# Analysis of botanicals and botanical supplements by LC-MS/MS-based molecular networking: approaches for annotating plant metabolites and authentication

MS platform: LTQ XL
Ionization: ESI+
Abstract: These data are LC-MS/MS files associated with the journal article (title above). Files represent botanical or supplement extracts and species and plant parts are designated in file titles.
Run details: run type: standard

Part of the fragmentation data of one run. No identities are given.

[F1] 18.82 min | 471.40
<pre>
1) 321.32 : 11
2) 322.23 : 5
3) 338.33 : 6
4) 339.35 : 11
5) 340.33 : 24
6) 341.31 : 3
7) 364.29 : 4
8) 382.32 : 4
9) 394.40 : 3
10) 416.38 : 5
11) 422.29 : 3
12) 434.36 : 20
13) 452.35 : 100
14) 453.35 : 16
</pre>

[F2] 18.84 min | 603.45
<pre>
1) 322.36 : 13
2) 339.36 : 12
3) 340.34 : 21
4) 416.44 : 10
5) 434.41 : 34
6) 451.51 : 26
7) 452.39 : 100
8) 469.51 : 23
9) 470.41 : 87
10) 471.38 : 13
11) 472.38 : 37
12) 566.44 : 10
13) 584.37 : 81
14) 585.36 : 10
</pre>

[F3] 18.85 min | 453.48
<pre>
1) 259.25 : 8
2) 293.04 : 8
3) 321.35 : 12
4) 323.04 : 18
5) 339.29 : 12
6) 347.16 : 8
7) 365.29 : 17
8) 379.32 : 10
9) 393.43 : 10
10) 395.30 : 23
11) 407.31 : 9
12) 417.41 : 19
13) 423.48 : 11
14) 435.28 : 100
</pre>

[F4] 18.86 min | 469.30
<pre>
1) 313.34 : 3
2) 321.29 : 5
3) 337.32 : 5
4) 339.30 : 37
5) 363.38 : 3
6) 365.38 : 3
7) 381.40 : 4
8) 393.42 : 5
9) 395.36 : 4
10) 415.40 : 6
11) 421.39 : 3
12) 433.34 : 25
13) 439.43 : 5
14) 451.36 : 100
</pre>

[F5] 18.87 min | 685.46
<pre>
1) 492.47 : 2
2) 623.73 : 12
3) 624.47 : 100
4) 625.42 : 27
</pre>

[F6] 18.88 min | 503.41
<pre>
1) 227.04 : 7
2) 253.13 : 8
3) 287.34 : 5
4) 295.08 : 6
5) 313.23 : 73
6) 315.05 : 7
7) 331.18 : 100
8) 399.29 : 9
9) 409.29 : 7
10) 417.33 : 10
11) 435.14 : 10
12) 449.36 : 10
13) 467.32 : 18
14) 485.36 : 15
</pre>

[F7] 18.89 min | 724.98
<pre>
1) 253.17 : 50
2) 337.42 : 50
3) 365.34 : 66
4) 379.74 : 59
5) 439.56 : 44
6) 445.25 : 46
7) 537.55 : 69
8) 650.53 : 48
9) 651.52 : 93
10) 664.81 : 100
11) 665.53 : 60
12) 694.63 : 76
13) 706.59 : 65
14) 707.64 : 57
</pre>

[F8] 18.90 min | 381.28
<pre>
1) 199.15 : 9
2) 209.08 : 18
3) 239.12 : 13
4) 251.06 : 16
5) 253.13 : 15
6) 267.12 : 18
7) 279.14 : 13
8) 293.17 : 18
9) 307.23 : 16
10) 321.11 : 40
11) 323.30 : 27
12) 337.20 : 9
13) 345.34 : 12
14) 363.28 : 100
</pre>

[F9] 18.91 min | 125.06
<pre>
1) 57.11 : 1
2) 69.03 : 2
3) 78.95 : 1
4) 80.98 : 6
5) 82.91 : 11
6) 93.02 : 2
7) 97.02 : 100
8) 107.00 : 83
9) 116.05 : 1
10) 125.04 : 8
</pre>

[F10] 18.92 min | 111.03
<pre>
1) 54.96 : 11
2) 67.02 : 5
3) 68.91 : 49
4) 80.86 : 1
5) 82.89 : 58
6) 92.98 : 60
7) 99.37 : 100
8) 107.99 : 26
9) 111.01 : 48
</pre>

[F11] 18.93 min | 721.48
<pre>
1) 211.26 : 49
2) 327.18 : 59
3) 351.18 : 35
4) 407.13 : 32
5) 433.32 : 58
6) 455.16 : 43
7) 531.30 : 37
8) 573.35 : 66
9) 591.43 : 32
10) 668.87 : 45
11) 687.39 : 40
12) 703.02 : 34
13) 703.66 : 66
14) 721.50 : 100
</pre>

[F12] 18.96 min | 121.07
<pre>
1) 78.94 : 7
2) 81.15 : 2
3) 92.91 : 100
4) 102.81 : 2
5) 104.95 : 30
6) 121.08 : 52
</pre>

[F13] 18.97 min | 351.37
<pre>
1) 221.10 : 15
2) 233.10 : 18
3) 235.05 : 10
4) 237.22 : 26
5) 249.16 : 15
6) 251.18 : 22
7) 263.17 : 27
8) 277.07 : 17
9) 279.30 : 10
10) 291.16 : 53
11) 293.18 : 100
12) 305.16 : 19
13) 307.25 : 18
14) 333.28 : 75
</pre>

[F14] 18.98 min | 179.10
<pre>
1) 94.97 : 5
2) 106.91 : 8
3) 109.08 : 8
4) 118.97 : 8
5) 121.03 : 20
6) 122.94 : 9
7) 133.01 : 9
8) 135.10 : 5
9) 136.98 : 100
10) 137.88 : 5
11) 151.01 : 21
12) 155.80 : 3
13) 161.02 : 58
14) 178.84 : 6
</pre>

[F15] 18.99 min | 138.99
<pre>
1) 57.00 : 2
2) 68.95 : 3
3) 78.82 : 3
4) 80.85 : 2
5) 93.02 : 8
6) 94.92 : 12
7) 96.84 : 60
8) 106.94 : 1
9) 108.92 : 3
10) 109.95 : 4
11) 111.01 : 25
12) 113.83 : 3
13) 120.97 : 100
14) 139.03 : 13
</pre>

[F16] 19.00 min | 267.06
<pre>
1) 109.12 : 12
2) 123.04 : 24
3) 137.08 : 14
4) 153.10 : 14
5) 169.06 : 34
6) 179.14 : 22
7) 193.11 : 15
8) 197.28 : 12
9) 207.13 : 18
10) 209.09 : 100
11) 221.10 : 24
12) 231.07 : 34
13) 248.50 : 34
14) 249.16 : 76
</pre>

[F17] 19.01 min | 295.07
<pre>
1) 123.04 : 12
2) 164.92 : 8
3) 179.14 : 8
4) 181.05 : 9
5) 195.05 : 15
6) 207.19 : 44
7) 221.13 : 13
8) 235.22 : 19
9) 236.02 : 12
10) 237.18 : 88
11) 249.15 : 33
12) 267.22 : 9
13) 276.33 : 14
14) 277.13 : 100
</pre>

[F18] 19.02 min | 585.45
<pre>
1) 287.24 : 14
2) 323.20 : 13
3) 331.28 : 100
4) 332.36 : 21
5) 351.23 : 14
6) 434.58 : 16
7) 453.47 : 40
8) 469.52 : 14
9) 511.35 : 13
10) 513.34 : 18
11) 514.40 : 69
12) 524.85 : 14
13) 567.52 : 27
14) 585.50 : 71
</pre>

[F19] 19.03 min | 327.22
<pre>
1) 122.93 : 28
2) 136.98 : 42
3) 197.01 : 59
4) 215.06 : 23
5) 224.90 : 20
6) 237.15 : 16
7) 239.25 : 32
8) 267.16 : 22
9) 268.98 : 16
10) 281.13 : 18
11) 282.21 : 15
12) 308.20 : 29
13) 309.22 : 100
14) 326.93 : 28
</pre>

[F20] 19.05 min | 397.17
<pre>
1) 195.26 : 5
2) 207.16 : 5
3) 209.10 : 10
4) 236.97 : 9
5) 239.05 : 5
6) 251.19 : 6
7) 253.12 : 5
8) 267.12 : 14
9) 309.27 : 7
10) 323.25 : 8
11) 337.34 : 7
12) 361.11 : 5
13) 378.50 : 12
14) 379.49 : 100
</pre>

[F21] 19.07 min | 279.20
<pre>
1) 167.03 : 14
2) 172.92 : 14
3) 191.07 : 29
4) 200.99 : 91
5) 201.96 : 20
6) 203.21 : 13
7) 205.10 : 13
8) 219.03 : 92
9) 220.07 : 22
10) 221.09 : 74
11) 233.11 : 24
12) 236.06 : 17
13) 261.17 : 100
14) 279.07 : 82
</pre>

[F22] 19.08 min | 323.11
<pre>
1) 122.96 : 8
2) 175.03 : 9
3) 179.03 : 13
4) 193.15 : 15
5) 207.14 : 8
6) 209.05 : 25
7) 223.25 : 8
8) 235.14 : 36
9) 261.26 : 15
10) 263.13 : 35
11) 265.10 : 83
12) 277.07 : 12
13) 304.13 : 17
14) 305.15 : 100
</pre>

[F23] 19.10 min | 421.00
<pre>
1) 205.15 : 17
2) 223.02 : 20
3) 251.09 : 18
4) 307.08 : 25
5) 319.27 : 25
6) 332.72 : 23
7) 333.35 : 61
8) 341.33 : 41
9) 359.25 : 23
10) 361.10 : 57
11) 363.20 : 37
12) 375.33 : 42
13) 402.57 : 34
14) 403.39 : 100
</pre>

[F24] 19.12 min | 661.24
<pre>
1) 251.14 : 34
2) 415.36 : 48
3) 451.40 : 94
4) 469.21 : 77
5) 473.15 : 39
6) 530.32 : 83
7) 531.32 : 46
8) 583.42 : 37
9) 587.18 : 34
10) 601.56 : 79
11) 603.30 : 59
12) 638.35 : 53
13) 642.48 : 41
14) 643.26 : 100
</pre>

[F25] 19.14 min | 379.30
<pre>
1) 249.12 : 18
2) 262.95 : 16
3) 265.20 : 22
4) 275.14 : 18
5) 277.25 : 22
6) 289.18 : 21
7) 291.14 : 79
8) 317.22 : 18
9) 319.25 : 78
10) 321.19 : 75
11) 333.17 : 30
12) 349.04 : 16
13) 361.17 : 100
14) 379.37 : 30
</pre>

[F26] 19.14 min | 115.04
<pre>
1) 55.04 : 6
2) 56.91 : 9
3) 68.92 : 18
4) 72.91 : 10
5) 86.82 : 7
6) 96.90 : 100
7) 103.16 : 6
8) 114.92 : 3
</pre>

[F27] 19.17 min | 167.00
<pre>
1) 92.93 : 8
2) 94.92 : 11
3) 106.97 : 31
4) 108.87 : 32
5) 110.95 : 33
6) 121.02 : 61
7) 122.83 : 43
8) 123.93 : 10
9) 124.99 : 49
10) 125.93 : 9
11) 138.94 : 47
12) 148.53 : 30
13) 149.13 : 100
14) 167.17 : 7
</pre>

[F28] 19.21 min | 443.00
<pre>
1) 208.97 : 52
2) 211.02 : 44
3) 237.04 : 49
4) 239.03 : 53
5) 255.27 : 95
6) 283.14 : 84
7) 311.18 : 89
8) 339.19 : 38
9) 369.18 : 36
10) 383.35 : 71
11) 385.28 : 41
12) 409.23 : 36
13) 424.59 : 67
14) 425.36 : 100
</pre>

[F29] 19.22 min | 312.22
<pre>
1) 101.99 : 21
2) 122.86 : 25
3) 186.43 : 26
4) 236.93 : 27
5) 238.01 : 23
6) 251.17 : 37
7) 252.19 : 37
8) 253.19 : 77
9) 255.29 : 27
10) 256.36 : 25
11) 265.16 : 39
12) 266.07 : 26
13) 293.21 : 88
14) 294.21 : 100
</pre>

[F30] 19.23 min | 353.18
<pre>
1) 209.11 : 29
2) 223.07 : 44
3) 237.18 : 20
4) 251.15 : 24
5) 265.16 : 100
6) 291.41 : 18
7) 292.69 : 16
8) 293.29 : 37
9) 295.15 : 54
10) 307.15 : 22
11) 329.21 : 26
12) 330.33 : 16
13) 334.36 : 25
14) 335.27 : 85
</pre>

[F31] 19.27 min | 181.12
<pre>
1) 92.85 : 5
2) 106.89 : 10
3) 110.93 : 4
4) 121.01 : 27
5) 122.89 : 84
6) 125.00 : 6
7) 135.05 : 35
8) 137.00 : 11
9) 138.89 : 31
10) 139.88 : 5
11) 145.05 : 11
12) 152.29 : 5
13) 153.11 : 13
14) 163.02 : 100
</pre>

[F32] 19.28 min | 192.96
<pre>
1) 109.07 : 24
2) 118.86 : 15
3) 121.04 : 9
4) 123.02 : 9
5) 133.09 : 20
6) 134.93 : 30
7) 137.07 : 12
8) 146.95 : 36
9) 149.05 : 13
10) 149.95 : 8
11) 150.97 : 73
12) 165.05 : 29
13) 175.08 : 100
14) 193.00 : 9
</pre>

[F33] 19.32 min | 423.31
<pre>
1) 209.05 : 17
2) 223.17 : 20
3) 251.11 : 28
4) 279.18 : 22
5) 293.17 : 43
6) 335.36 : 38
7) 349.21 : 24
8) 363.29 : 98
9) 364.25 : 24
10) 365.27 : 30
11) 377.20 : 31
12) 381.23 : 19
13) 404.49 : 46
14) 405.37 : 100
</pre>

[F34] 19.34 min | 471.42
<pre>
1) 193.07 : 25
2) 197.12 : 12
3) 239.03 : 12
4) 267.12 : 18
5) 281.23 : 68
6) 311.10 : 14
7) 323.27 : 12
8) 341.16 : 45
9) 353.36 : 12
10) 395.36 : 19
11) 397.24 : 19
12) 435.32 : 16
13) 452.64 : 20
14) 453.35 : 100
</pre>

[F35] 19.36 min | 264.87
<pre>
1) 163.19 : 9
2) 176.99 : 19
3) 179.06 : 12
4) 189.18 : 9
5) 193.00 : 15
6) 205.06 : 36
7) 207.21 : 58
8) 209.23 : 9
9) 219.17 : 29
10) 223.06 : 21
11) 229.19 : 12
12) 237.11 : 9
13) 246.06 : 32
14) 247.21 : 100
</pre>

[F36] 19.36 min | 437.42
<pre>
1) 191.16 : 21
2) 264.97 : 22
3) 277.31 : 20
4) 279.16 : 31
5) 293.18 : 31
6) 307.22 : 32
7) 349.27 : 59
8) 375.31 : 23
9) 377.28 : 59
10) 379.35 : 33
11) 391.15 : 25
12) 401.26 : 22
13) 419.22 : 100
14) 437.38 : 57
</pre>

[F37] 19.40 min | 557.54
<pre>
1) 197.11 : 9
2) 252.99 : 20
3) 267.26 : 13
4) 295.10 : 10
5) 309.25 : 9
6) 311.24 : 25
7) 325.31 : 9
8) 327.08 : 10
9) 351.43 : 9
10) 353.13 : 17
11) 367.30 : 13
12) 427.35 : 22
13) 539.40 : 29
14) 557.52 : 100
</pre>

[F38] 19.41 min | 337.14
<pre>
1) 163.03 : 15
2) 249.16 : 36
3) 275.01 : 17
4) 276.91 : 80
5) 278.07 : 18
6) 279.18 : 56
7) 291.16 : 34
8) 292.26 : 15
9) 301.33 : 22
10) 318.36 : 24
11) 319.21 : 86
12) 320.29 : 38
13) 321.13 : 100
14) 322.27 : 27
</pre>

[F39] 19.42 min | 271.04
<pre>
1) 123.11 : 1
2) 158.01 : 1
3) 164.84 : 2
4) 197.20 : 2
5) 211.17 : 2
6) 215.00 : 2
7) 225.02 : 11
8) 229.04 : 1
9) 240.84 : 13
10) 242.08 : 2
11) 243.09 : 2
12) 252.92 : 100
13) 254.13 : 1
14) 271.13 : 5
</pre>

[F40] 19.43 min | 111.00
<pre>
1) 55.04 : 10
2) 66.93 : 10
3) 68.96 : 48
4) 82.86 : 52
5) 89.90 : 5
6) 92.92 : 30
7) 99.20 : 100
8) 99.81 : 2
9) 108.15 : 20
10) 110.98 : 19
</pre>

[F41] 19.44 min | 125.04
<pre>
1) 68.95 : 4
2) 79.11 : 1
3) 80.96 : 8
4) 82.88 : 16
5) 84.10 : 1
6) 84.89 : 1
7) 95.03 : 2
8) 97.00 : 100
9) 106.97 : 100
10) 124.96 : 9
</pre>

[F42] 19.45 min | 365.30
<pre>
1) 193.04 : 15
2) 195.12 : 14
3) 206.85 : 14
4) 251.12 : 24
5) 265.04 : 11
6) 277.13 : 27
7) 291.17 : 16
8) 303.02 : 14
9) 305.06 : 62
10) 307.22 : 86
11) 319.25 : 21
12) 321.25 : 13
13) 329.18 : 11
14) 347.26 : 100
</pre>

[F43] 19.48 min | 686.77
<pre>
1) 369.24 : 30
2) 375.73 : 24
3) 397.34 : 27
4) 471.87 : 20
5) 497.01 : 31
6) 556.22 : 37
7) 608.34 : 24
8) 616.68 : 44
9) 641.36 : 21
10) 654.17 : 35
11) 668.40 : 25
12) 669.41 : 33
13) 677.41 : 27
14) 686.63 : 100
</pre>

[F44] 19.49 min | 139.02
<pre>
1) 68.89 : 3
2) 78.96 : 3
3) 80.89 : 4
4) 82.93 : 8
5) 92.95 : 9
6) 95.00 : 19
7) 95.93 : 4
8) 96.93 : 61
9) 107.05 : 3
10) 110.01 : 2
11) 110.98 : 28
12) 120.94 : 100
13) 123.74 : 1
14) 139.09 : 7
</pre>

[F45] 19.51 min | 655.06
<pre>
1) 305.04 : 83
2) 321.32 : 57
3) 353.10 : 58
4) 366.13 : 92
5) 393.36 : 75
6) 441.45 : 68
7) 467.26 : 87
8) 481.45 : 93
9) 523.52 : 49
10) 525.34 : 100
11) 539.34 : 61
12) 595.30 : 50
13) 597.39 : 70
14) 637.31 : 83
</pre>

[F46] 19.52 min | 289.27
<pre>
1) 96.88 : 60
2) 108.97 : 25
3) 157.00 : 10
4) 171.14 : 8
5) 175.21 : 10
6) 187.10 : 9
7) 189.10 : 14
8) 197.05 : 15
9) 199.19 : 9
10) 201.06 : 8
11) 211.16 : 9
12) 243.22 : 10
13) 253.25 : 97
14) 271.19 : 100
</pre>

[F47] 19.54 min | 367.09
<pre>
1) 178.92 : 27
2) 193.08 : 15
3) 209.27 : 25
4) 237.12 : 46
5) 265.12 : 32
6) 267.32 : 20
7) 279.22 : 41
8) 293.22 : 32
9) 306.21 : 18
10) 307.20 : 60
11) 309.18 : 41
12) 321.18 : 22
13) 348.18 : 37
14) 349.28 : 100
</pre>

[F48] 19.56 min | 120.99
<pre>
1) 78.86 : 7
2) 90.86 : 2
3) 92.95 : 100
4) 103.04 : 3
5) 104.88 : 27
6) 120.95 : 38
</pre>

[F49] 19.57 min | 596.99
<pre>
1) 251.10 : 20
2) 323.36 : 18
3) 351.17 : 26
4) 353.12 : 29
5) 365.22 : 17
6) 385.33 : 17
7) 393.32 : 18
8) 465.25 : 21
9) 467.50 : 25
10) 493.30 : 22
11) 523.38 : 17
12) 538.54 : 25
13) 578.34 : 18
14) 579.38 : 100
</pre>

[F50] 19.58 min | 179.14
<pre>
1) 94.96 : 5
2) 106.91 : 8
3) 108.87 : 5
4) 118.93 : 5
5) 120.97 : 18
6) 123.06 : 16
7) 133.05 : 6
8) 135.12 : 4
9) 136.93 : 100
10) 138.01 : 10
11) 151.09 : 25
12) 155.93 : 5
13) 161.06 : 61
14) 179.45 : 3
</pre>

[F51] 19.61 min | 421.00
<pre>
1) 193.02 : 16
2) 277.25 : 51
3) 294.92 : 23
4) 307.15 : 32
5) 321.30 : 17
6) 333.35 : 54
7) 341.32 : 73
8) 359.25 : 39
9) 361.27 : 62
10) 363.15 : 72
11) 375.25 : 28
12) 385.25 : 19
13) 402.43 : 50
14) 403.32 : 100
</pre>

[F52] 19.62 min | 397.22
<pre>
1) 193.04 : 8
2) 207.04 : 6
3) 209.03 : 19
4) 223.22 : 4
5) 237.14 : 7
6) 265.07 : 4
7) 267.18 : 19
8) 309.19 : 10
9) 323.30 : 7
10) 337.26 : 7
11) 339.24 : 6
12) 351.27 : 4
13) 378.57 : 11
14) 379.48 : 100
</pre>

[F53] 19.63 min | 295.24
<pre>
1) 110.95 : 8
2) 122.98 : 17
3) 136.98 : 8
4) 165.15 : 8
5) 177.03 : 14
6) 180.98 : 10
7) 191.03 : 8
8) 195.11 : 30
9) 207.15 : 29
10) 221.02 : 20
11) 235.21 : 38
12) 237.14 : 80
13) 249.09 : 28
14) 277.17 : 100
</pre>

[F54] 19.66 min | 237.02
<pre>
1) 122.92 : 25
2) 161.16 : 8
3) 163.02 : 17
4) 175.13 : 8
5) 177.06 : 31
6) 178.98 : 88
7) 191.05 : 15
8) 195.11 : 17
9) 196.02 : 10
10) 201.14 : 14
11) 208.16 : 8
12) 209.08 : 10
13) 218.35 : 17
14) 219.11 : 100
</pre>

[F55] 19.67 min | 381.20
<pre>
1) 209.05 : 33
2) 222.85 : 27
3) 237.17 : 20
4) 251.08 : 41
5) 265.17 : 17
6) 293.13 : 66
7) 307.26 : 29
8) 319.17 : 24
9) 321.10 : 100
10) 322.36 : 23
11) 323.31 : 42
12) 335.22 : 28
13) 362.04 : 18
14) 363.14 : 90
</pre>

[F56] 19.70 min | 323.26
<pre>
1) 122.94 : 17
2) 137.04 : 19
3) 165.05 : 16
4) 191.02 : 16
5) 192.96 : 72
6) 208.99 : 46
7) 235.18 : 44
8) 249.10 : 36
9) 251.08 : 21
10) 263.15 : 39
11) 265.20 : 77
12) 277.35 : 24
13) 304.65 : 28
14) 305.31 : 100
</pre>

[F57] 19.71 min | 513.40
<pre>
1) 223.12 : 11
2) 251.11 : 15
3) 253.13 : 15
4) 309.19 : 21
5) 323.26 : 16
6) 325.22 : 17
7) 383.28 : 44
8) 425.43 : 16
9) 433.33 : 15
10) 439.16 : 14
11) 455.34 : 14
12) 477.46 : 14
13) 495.37 : 28
14) 513.50 : 100
</pre>

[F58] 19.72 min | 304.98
<pre>
1) 161.24 : 9
2) 173.12 : 8
3) 207.26 : 8
4) 212.22 : 100
5) 217.07 : 19
6) 243.30 : 12
7) 245.10 : 17
8) 246.40 : 8
9) 247.18 : 14
10) 259.10 : 17
11) 261.27 : 13
12) 286.13 : 15
13) 287.14 : 49
14) 304.90 : 24
</pre>

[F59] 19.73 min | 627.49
<pre>
1) 253.10 : 16
2) 287.15 : 15
3) 323.14 : 13
4) 375.36 : 96
5) 439.17 : 11
6) 451.12 : 11
7) 497.29 : 21
8) 539.49 : 41
9) 553.15 : 12
10) 555.38 : 14
11) 556.32 : 36
12) 583.57 : 11
13) 609.43 : 20
14) 627.38 : 100
</pre>

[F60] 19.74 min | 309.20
<pre>
1) 123.01 : 14
2) 179.08 : 20
3) 192.99 : 15
4) 207.09 : 20
5) 221.09 : 32
6) 223.16 : 15
7) 235.23 : 25
8) 247.24 : 14
9) 249.13 : 58
10) 251.22 : 88
11) 263.27 : 22
12) 273.27 : 16
13) 290.46 : 24
14) 291.30 : 100
</pre>

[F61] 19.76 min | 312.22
<pre>
1) 101.95 : 36
2) 116.05 : 28
3) 195.19 : 28
4) 197.92 : 24
5) 240.15 : 38
6) 252.44 : 28
7) 253.15 : 51
8) 254.28 : 43
9) 256.18 : 53
10) 267.12 : 33
11) 268.10 : 30
12) 293.18 : 81
13) 294.11 : 100
14) 312.24 : 52
</pre>

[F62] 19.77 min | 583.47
<pre>
1) 243.03 : 11
2) 309.30 : 9
3) 331.19 : 100
4) 332.26 : 13
5) 407.21 : 11
6) 424.54 : 12
7) 495.31 : 25
8) 511.24 : 9
9) 512.38 : 64
10) 513.40 : 18
11) 523.41 : 16
12) 565.25 : 14
13) 565.99 : 9
14) 583.49 : 82
</pre>

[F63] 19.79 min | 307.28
<pre>
1) 122.95 : 14
2) 148.95 : 16
3) 169.06 : 11
4) 187.10 : 10
5) 193.05 : 20
6) 207.10 : 17
7) 219.07 : 20
8) 228.94 : 10
9) 243.21 : 12
10) 247.07 : 99
11) 249.09 : 59
12) 261.22 : 26
13) 271.17 : 13
14) 289.15 : 100
</pre>

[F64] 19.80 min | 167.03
<pre>
1) 92.92 : 4
2) 94.88 : 9
3) 96.99 : 4
4) 106.86 : 23
5) 109.02 : 14
6) 110.88 : 19
7) 120.98 : 29
8) 122.87 : 29
9) 124.03 : 3
10) 124.92 : 25
11) 125.92 : 6
12) 131.30 : 4
13) 138.96 : 40
14) 149.06 : 100
</pre>

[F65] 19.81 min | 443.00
<pre>
1) 136.96 : 39
2) 210.88 : 56
3) 237.09 : 49
4) 238.95 : 39
5) 255.07 : 76
6) 283.23 : 98
7) 295.12 : 56
8) 311.24 : 60
9) 369.36 : 93
10) 385.20 : 81
11) 411.30 : 38
12) 415.07 : 40
13) 424.18 : 100
14) 425.25 : 79
</pre>

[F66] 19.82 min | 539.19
<pre>
1) 287.16 : 72
2) 293.15 : 14
3) 335.37 : 13
4) 351.24 : 20
5) 409.31 : 23
6) 425.20 : 13
7) 451.23 : 24
8) 468.32 : 100
9) 469.23 : 23
10) 479.13 : 22
11) 506.99 : 14
12) 520.44 : 13
13) 521.36 : 20
14) 539.37 : 34
</pre>

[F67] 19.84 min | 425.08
<pre>
1) 122.88 : 19
2) 180.95 : 26
3) 209.12 : 19
4) 237.23 : 32
5) 251.08 : 24
6) 252.25 : 19
7) 295.31 : 100
8) 323.24 : 22
9) 351.29 : 41
10) 364.44 : 25
11) 365.09 : 49
12) 367.24 : 19
13) 406.41 : 58
14) 407.25 : 81
</pre>

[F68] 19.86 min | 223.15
<pre>
1) 109.03 : 12
2) 123.01 : 17
3) 134.96 : 13
4) 149.09 : 18
5) 159.12 : 9
6) 161.07 : 11
7) 162.94 : 95
8) 165.07 : 25
9) 167.06 : 13
10) 177.02 : 26
11) 181.05 : 12
12) 187.09 : 18
13) 195.18 : 27
14) 205.11 : 100
</pre>

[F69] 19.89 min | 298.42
<pre>
1) 156.13 : 6
2) 158.08 : 77
3) 159.15 : 4
4) 184.13 : 3
5) 186.17 : 100
6) 187.08 : 11
7) 209.19 : 2
8) 210.12 : 4
9) 239.04 : 2
10) 240.15 : 3
11) 252.27 : 3
12) 253.08 : 2
13) 280.32 : 4
14) 298.32 : 55
</pre>

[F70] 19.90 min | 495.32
<pre>
1) 243.13 : 21
2) 321.28 : 8
3) 365.19 : 20
4) 406.70 : 8
5) 407.44 : 10
6) 421.27 : 10
7) 423.20 : 11
8) 424.34 : 100
9) 425.34 : 18
10) 434.38 : 8
11) 435.28 : 18
12) 437.46 : 12
13) 477.45 : 21
14) 495.40 : 18
</pre>

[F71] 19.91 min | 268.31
<pre>
1) 81.01 : 66
2) 85.03 : 14
3) 94.93 : 100
4) 97.09 : 28
5) 108.98 : 67
6) 111.07 : 20
7) 122.88 : 73
8) 137.12 : 52
9) 210.23 : 20
10) 211.13 : 64
11) 238.62 : 19
12) 244.44 : 18
13) 250.12 : 86
14) 268.26 : 71
</pre>

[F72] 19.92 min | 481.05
<pre>
1) 237.15 : 31
2) 251.19 : 28
3) 293.05 : 36
4) 295.33 : 34
5) 309.21 : 36
6) 350.67 : 40
7) 351.34 : 88
8) 381.33 : 31
9) 393.34 : 30
10) 421.24 : 56
11) 423.36 : 56
12) 462.55 : 75
13) 463.27 : 100
14) 481.34 : 58
</pre>

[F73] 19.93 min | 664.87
<pre>
1) 265.14 : 39
2) 407.02 : 43
3) 414.42 : 37
4) 505.47 : 36
5) 519.51 : 49
6) 545.54 : 42
7) 559.76 : 39
8) 577.56 : 47
9) 605.37 : 57
10) 606.49 : 54
11) 607.44 : 52
12) 647.38 : 77
13) 649.87 : 47
14) 664.80 : 100
</pre>

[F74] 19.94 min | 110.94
<pre>
1) 54.74 : 4
2) 66.96 : 9
3) 68.98 : 55
4) 78.56 : 2
5) 80.94 : 4
6) 82.83 : 78
7) 90.46 : 2
8) 92.94 : 38
9) 96.15 : 1
10) 98.50 : 15
11) 99.28 : 100
12) 108.25 : 35
13) 110.91 : 44
</pre>

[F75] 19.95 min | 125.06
<pre>
1) 68.88 : 2
2) 78.94 : 2
3) 81.01 : 8
4) 82.86 : 17
5) 83.64 : 1
6) 85.00 : 3
7) 94.98 : 2
8) 96.90 : 100
9) 106.94 : 93
10) 113.09 : 2
11) 124.97 : 8
</pre>

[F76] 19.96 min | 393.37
<pre>
1) 193.06 : 18
2) 209.15 : 15
3) 249.15 : 21
4) 279.19 : 39
5) 291.28 : 25
6) 293.24 : 15
7) 305.20 : 41
8) 331.42 : 34
9) 333.33 : 76
10) 335.25 : 79
11) 347.18 : 18
12) 357.33 : 17
13) 375.21 : 100
14) 393.31 : 37
</pre>

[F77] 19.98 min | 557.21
<pre>
1) 221.11 : 36
2) 293.29 : 19
3) 295.19 : 24
4) 311.32 : 99
5) 367.24 : 44
6) 369.22 : 21
7) 391.51 : 19
8) 397.30 : 18
9) 427.40 : 75
10) 483.39 : 38
11) 497.52 : 21
12) 525.14 : 20
13) 538.13 : 34
14) 539.32 : 100
</pre>

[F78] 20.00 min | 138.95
<pre>
1) 68.97 : 4
2) 78.93 : 2
3) 80.97 : 6
4) 92.97 : 14
5) 95.00 : 15
6) 95.90 : 8
7) 96.86 : 52
8) 108.99 : 3
9) 109.95 : 5
10) 110.97 : 25
11) 114.11 : 5
12) 120.87 : 100
13) 135.30 : 1
14) 138.97 : 8
</pre>

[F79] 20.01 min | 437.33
<pre>
1) 165.05 : 24
2) 193.07 : 26
3) 207.03 : 21
4) 279.21 : 27
5) 307.25 : 26
6) 323.26 : 22
7) 349.16 : 33
8) 351.30 : 21
9) 363.25 : 30
10) 375.34 : 24
11) 377.31 : 78
12) 379.25 : 29
13) 419.32 : 100
14) 437.30 : 52
</pre>

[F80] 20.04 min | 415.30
<pre>
1) 125.09 : 7
2) 171.03 : 14
3) 209.04 : 14
4) 211.13 : 9
5) 227.07 : 89
6) 239.33 : 12
7) 245.27 : 8
8) 255.13 : 7
9) 267.15 : 9
10) 326.64 : 6
11) 341.28 : 9
12) 379.18 : 7
13) 396.31 : 8
14) 397.40 : 100
</pre>

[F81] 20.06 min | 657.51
<pre>
1) 419.24 : 42
2) 437.33 : 24
3) 519.35 : 25
4) 527.46 : 15
5) 545.41 : 14
6) 571.46 : 50
7) 572.42 : 12
8) 599.51 : 14
9) 607.00 : 12
10) 613.50 : 67
11) 629.49 : 77
12) 630.65 : 32
13) 639.54 : 11
14) 657.46 : 100
</pre>

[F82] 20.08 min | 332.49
<pre>
1) 117.08 : 6
2) 118.90 : 94
3) 119.96 : 3
4) 136.05 : 3
5) 212.12 : 100
6) 213.27 : 8
7) 214.26 : 34
8) 215.14 : 3
9) 240.29 : 7
10) 273.22 : 3
11) 275.26 : 5
12) 314.04 : 2
13) 315.16 : 5
14) 332.17 : 2
</pre>

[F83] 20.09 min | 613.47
<pre>
1) 331.20 : 14
2) 375.24 : 36
3) 393.14 : 14
4) 475.33 : 22
5) 501.13 : 18
6) 527.29 : 37
7) 528.54 : 13
8) 541.61 : 16
9) 542.39 : 14
10) 569.47 : 50
11) 570.56 : 18
12) 585.41 : 100
13) 586.51 : 31
14) 613.61 : 47
</pre>

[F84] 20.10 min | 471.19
<pre>
1) 181.22 : 24
2) 209.19 : 70
3) 237.15 : 44
4) 266.94 : 37
5) 279.12 : 30
6) 281.21 : 88
7) 341.20 : 35
8) 359.25 : 63
9) 383.36 : 26
10) 385.01 : 28
11) 397.15 : 33
12) 410.41 : 32
13) 452.31 : 54
14) 453.29 : 100
</pre>

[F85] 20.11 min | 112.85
<pre>
1) 56.64 : 7
2) 66.94 : 27
3) 68.92 : 10
4) 70.00 : 13
5) 70.98 : 9
6) 82.95 : 5
7) 84.92 : 100
8) 94.98 : 94
9) 97.48 : 4
10) 100.37 : 61
11) 101.38 : 15
12) 109.42 : 20
13) 110.18 : 5
14) 113.00 : 6
</pre>

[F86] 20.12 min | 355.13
<pre>
1) 224.95 : 2
2) 267.04 : 6
3) 269.05 : 9
4) 284.99 : 36
5) 294.96 : 3
6) 296.22 : 2
7) 312.93 : 10
8) 314.07 : 3
9) 319.02 : 1
10) 331.02 : 100
11) 332.06 : 21
12) 336.17 : 4
13) 337.13 : 6
14) 338.86 : 3
</pre>

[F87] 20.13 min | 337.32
<pre>
1) 176.97 : 10
2) 220.98 : 11
3) 237.07 : 13
4) 248.47 : 11
5) 249.09 : 32
6) 275.17 : 11
7) 277.08 : 72
8) 278.43 : 11
9) 279.24 : 58
10) 291.20 : 28
11) 301.23 : 17
12) 319.22 : 100
13) 322.15 : 14
14) 323.02 : 11
</pre>

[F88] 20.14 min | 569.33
<pre>
1) 287.20 : 16
2) 331.35 : 53
3) 349.30 : 16
4) 431.34 : 23
5) 437.35 : 15
6) 453.28 : 16
7) 457.37 : 19
8) 483.45 : 22
9) 498.46 : 20
10) 508.94 : 18
11) 525.39 : 63
12) 541.37 : 100
13) 542.47 : 34
14) 569.43 : 54
</pre>

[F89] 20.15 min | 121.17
<pre>
1) 67.02 : 1
2) 78.91 : 10
3) 80.94 : 2
4) 90.93 : 2
5) 92.93 : 100
6) 105.02 : 33
7) 105.75 : 1
8) 120.99 : 40
</pre>

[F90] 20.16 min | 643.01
<pre>
1) 252.51 : 53
2) 265.26 : 61
3) 303.90 : 50
4) 323.26 : 50
5) 325.17 : 71
6) 365.13 : 63
7) 367.48 : 56
8) 421.81 : 100
9) 467.65 : 72
10) 483.41 : 56
11) 513.30 : 59
12) 585.42 : 77
13) 589.44 : 50
14) 595.66 : 62
</pre>

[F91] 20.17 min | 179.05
<pre>
1) 95.08 : 3
2) 108.98 : 7
3) 119.01 : 10
4) 121.08 : 25
5) 123.08 : 14
6) 133.04 : 10
7) 134.97 : 4
8) 136.31 : 11
9) 136.97 : 100
10) 137.93 : 7
11) 151.04 : 23
12) 155.88 : 6
13) 161.11 : 77
14) 179.17 : 5
</pre>
